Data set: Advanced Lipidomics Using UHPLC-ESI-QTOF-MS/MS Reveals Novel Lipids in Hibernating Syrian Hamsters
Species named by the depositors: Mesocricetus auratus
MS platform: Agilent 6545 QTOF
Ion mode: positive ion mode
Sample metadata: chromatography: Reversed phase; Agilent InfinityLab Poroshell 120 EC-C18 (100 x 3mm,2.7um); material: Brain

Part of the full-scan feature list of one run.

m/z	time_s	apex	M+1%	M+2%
360.362	467	4.4e2	-	-
804.551	468	1.5e3	52	-
551.503	468	1.3e3	38	-
620.573	468	4.3e2	-	-
680.523	470	1.6e3	44	-
797.579	470	7.3e2	56	-
685.478	470	4.3e2	-	-
798.644	471	1.4e3	52	-
780.633	471	1.0e3	-	-
343.296	471	7.3e2	-	-
922.565	471	7.0e2	-	-
834.522	471	6.2e2	-	-
162.113	471	3.8e2	-	-
384.295	471	3.8e2	-	-
717.577	472	9.8e2	48	-
820.627	472	7.4e2	-	-
182.165	472	4.4e2	-	-
403.234	473	5.2e2	-	-
720.553	473	4.2e2	-	-
856.505	475	3.9e2	-	-
727.581	477	4.3e2	-	-
651.535	477	4.2e2	-	-
429.371	477	3.7e2	-	-
445.369	477	1.3e3	32	-
667.560	477	5.4e2	-	-
151.096	477	4.7e2	-	-
762.599	477	4.5e2	-	-
807.492	477	4.3e2	-	-
815.478	480	1.2e3	43	-
669.578	480	4.6e2	-	-
763.600	480	4.1e2	-	-
182.165	480	3.8e2	-	-
784.495	482	8.9e2	-	-
808.584	482	7.7e2	-	-
717.526	482	4.9e2	-	-
719.595	483	5.9e2	-	-
697.610	483	3.9e2	-	-
921.423	484	4.9e2	64	-
734.613	484	4.3e2	64	-
644.495	484	4.1e2	-	-
385.378	486	6.3e2	-	-
294.206	486	4.2e2	-	-
756.634	486	1.5e3	51	-
880.553	486	4.5e2	-	-
114.111	486	4.4e2	-	-
798.645	488	4.6e2	-	-
702.536	488	4.0e2	-	-
738.624	488	5.6e2	-	-
513.419	488	5.1e2	-	-
780.632	489	4.6e2	-	-
100.076	489	4.0e2	-	-
188.968	489	3.7e2	-	-
778.613	489	1.1e3	49	-
735.565	489	1.0e3	44	-
846.642	489	5.2e2	-	-
820.622	489	4.4e2	-	-
743.537	489	4.1e2	-	-
824.516	490	6.4e2	-	-
551.503	490	6.1e2	-	-
140.126	490	4.0e2	-	-
469.392	490	3.9e2	-	-
824.661	490	5.5e2	61	-
804.631	491	5.1e2	-	-
327.201	491	3.7e2	-	-
823.511	492	8.6e2	-	-
806.647	492	4.6e2	-	-
628.499	492	3.8e2	-	-
564.359	492	3.8e2	-	-
377.329	492	3.7e2	-	-
782.649	492	9.5e2	63	-
465.361	492	5.6e2	-	-
188.968	492	4.9e2	-	-
104.992	492	4.8e2	-	-
737.509	494	1.3e3	-	-
766.537	494	7.7e2	-	-
715.526	494	6.0e2	-	-
603.535	494	1.7e3	48	-
785.588	494	6.1e2	-	-
506.389	494	3.9e2	-	-
399.316	495	5.7e2	-	-
148.097	495	1.7e3	-	-
738.510	495	7.0e2	-	-
287.207	495	4.4e2	-	-
716.524	495	1.3e3	57	-
759.490	495	6.8e2	61	-
831.633	495	4.2e2	-	-
722.509	496	4.3e2	-	-
835.595	497	4.3e2	-	-
760.629	497	7.3e2	55	-
761.508	498	9.7e2	-	-
377.330	498	4.6e2	-	-
783.490	498	4.0e2	-	-
571.460	498	3.9e2	-	-
739.525	498	7.1e2	-	-
794.568	498	4.1e2	-	-
627.534	498	7.4e2	46	-
731.604	498	4.4e2	-	-
816.621	498	3.9e2	-	-
820.586	499	4.4e2	-	-
399.317	500	4.2e2	-	-
